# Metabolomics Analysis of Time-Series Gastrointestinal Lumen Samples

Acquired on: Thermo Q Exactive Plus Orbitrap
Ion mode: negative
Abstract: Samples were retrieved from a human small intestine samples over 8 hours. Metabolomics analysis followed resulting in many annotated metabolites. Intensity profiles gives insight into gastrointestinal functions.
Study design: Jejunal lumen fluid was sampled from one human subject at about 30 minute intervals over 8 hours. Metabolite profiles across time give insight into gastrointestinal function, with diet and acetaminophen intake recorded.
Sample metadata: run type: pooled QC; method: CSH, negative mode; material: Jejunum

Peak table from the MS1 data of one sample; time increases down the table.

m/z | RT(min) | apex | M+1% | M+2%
132.3683 | 6.85 | 3.2e5 | - | -
132.6159 | 6.85 | 2.6e5 | - | -
619.4597 | 6.85 | 1.6e5 | - | -
577.4130 | 6.86 | 3.1e5 | - | -
507.3729 | 6.86 | 2.7e5 | - | -
529.2413 | 6.86 | 2.6e5 | 26 | -
284.2667 | 6.86 | 1.7e5 | - | -
132.6189 | 6.86 | 1.2e5 | - | -
492.3608 | 6.87 | 2.8e5 | - | -
212.0516 | 6.87 | 2.7e5 | - | -
212.0994 | 6.87 | 2.1e5 | - | -
325.1832 | 6.87 | 3.3e5 | - | -
858.6668 | 6.87 | 2.8e5 | 31 | -
135.0343 | 6.87 | 2.7e5 | - | -
798.6450 | 6.87 | 2.7e5 | 30 | -
834.6221 | 6.87 | 2.1e5 | 32 | -
482.3316 | 6.87 | 2.0e5 | - | -
370.8673 | 6.87 | 1.3e5 | - | -
440.9962 | 6.87 | 1.1e5 | - | -
842.6704 | 6.88 | 2.9e5 | - | -
212.0959 | 6.88 | 2.5e5 | - | -
304.2122 | 6.88 | 2.0e5 | - | -
279.2320 | 6.89 | 1.7e5 | - | -
240.9445 | 6.89 | 1.2e5 | - | -
292.8905 | 6.90 | 2.0e5 | - | -
878.6483 | 6.90 | 1.9e5 | 76 | -
902.6917 | 6.91 | 1.8e5 | - | -
603.4746 | 6.91 | 3.5e5 | 42 | -
288.9077 | 6.91 | 1.5e5 | - | -
830.6721 | 6.91 | 1.1e5 | - | -
627.5190 | 6.93 | 6.8e5 | 46 | -
605.4723 | 6.94 | 1.2e5 | - | -
634.5214 | 6.95 | 5.4e5 | 35 | -
116.9269 | 6.95 | 1.4e5 | - | -
481.3290 | 6.97 | 5.6e5 | - | -
439.2822 | 6.97 | 2.5e5 | 25 | 25
508.3478 | 6.97 | 1.7e5 | - | -
305.0584 | 6.97 | 1.2e5 | - | -
374.8936 | 6.97 | 1.2e5 | - | -
496.8883 | 6.97 | 1.1e5 | - | -
636.5198 | 6.98 | 2.6e5 | - | -
483.3263 | 6.98 | 2.5e5 | 27 | -
644.5504 | 6.98 | 1.9e5 | - | -
157.0855 | 6.98 | 1.7e5 | - | -
795.5934 | 6.98 | 1.2e5 | - | -
139.0054 | 6.98 | 6.5e5 | - | -
445.2200 | 6.98 | 2.1e5 | - | -
396.9293 | 6.98 | 1.9e5 | - | -
156.9420 | 6.98 | 1.8e5 | - | -
116.0238 | 6.98 | 1.3e5 | - | -
143.0234 | 6.98 | 1.2e5 | - | -
262.0201 | 7.00 | 2.0e5 | - | -
697.5425 | 7.00 | 1.5e5 | - | -
286.1105 | 7.00 | 1.4e5 | - | -
288.0298 | 7.00 | 1.6e5 | - | -
440.9472 | 7.00 | 1.4e5 | - | -
577.4129 | 7.01 | 4.3e5 | - | -
304.2130 | 7.01 | 2.7e5 | - | -
294.1783 | 7.01 | 2.3e5 | - | -
527.4458 | 7.01 | 1.6e5 | - | -
201.0242 | 7.01 | 1.5e5 | - | -
240.1045 | 7.01 | 1.4e5 | - | -
394.2862 | 7.01 | 1.1e5 | - | -
212.1263 | 7.02 | 7.1e5 | - | -
316.1031 | 7.02 | 3.1e5 | - | -
668.5444 | 7.02 | 2.5e5 | - | -
284.2667 | 7.02 | 2.0e5 | - | -
269.0874 | 7.02 | 1.9e5 | - | -
276.9905 | 7.02 | 1.6e5 | - | -
662.5354 | 7.03 | 9.6e5 | - | -
212.1336 | 7.03 | 9.6e5 | - | -
464.3289 | 7.03 | 9.4e5 | - | -
450.3133 | 7.03 | 2.3e5 | - | -
358.9451 | 7.03 | 2.1e5 | - | -
287.9934 | 7.03 | 2.1e5 | - | -
383.1733 | 7.03 | 1.9e5 | - | -
226.0896 | 7.03 | 1.8e5 | - | -
121.0279 | 7.03 | 1.7e5 | - | -
414.8860 | 7.03 | 1.7e5 | - | -
705.5504 | 7.03 | 1.6e5 | - | -
166.3839 | 7.03 | 1.3e5 | - | -
298.1291 | 7.03 | 4.8e5 | - | -
169.8920 | 7.03 | 4.3e5 | - | -
344.1342 | 7.03 | 4.2e5 | - | -
143.1062 | 7.03 | 3.7e5 | - | -
170.1383 | 7.03 | 3.7e5 | - | -
230.0479 | 7.03 | 2.7e5 | - | -
722.5606 | 7.03 | 2.5e5 | - | -
126.0908 | 7.03 | 1.8e5 | - | -
170.1427 | 7.03 | 1.8e5 | - | -
679.2164 | 7.04 | 2.7e5 | - | -
426.9316 | 7.04 | 2.0e5 | - | -
159.1011 | 7.04 | 1.4e5 | - | -
358.1500 | 7.05 | 1.1e6 | 20 | -
663.5399 | 7.05 | 4.3e5 | 22 | -
709.5417 | 7.05 | 3.9e5 | - | -
137.0259 | 7.05 | 2.4e5 | - | -
171.1376 | 7.05 | 2.0e5 | - | -
445.3525 | 7.05 | 1.9e5 | - | -
403.3050 | 7.05 | 1.7e5 | - | -
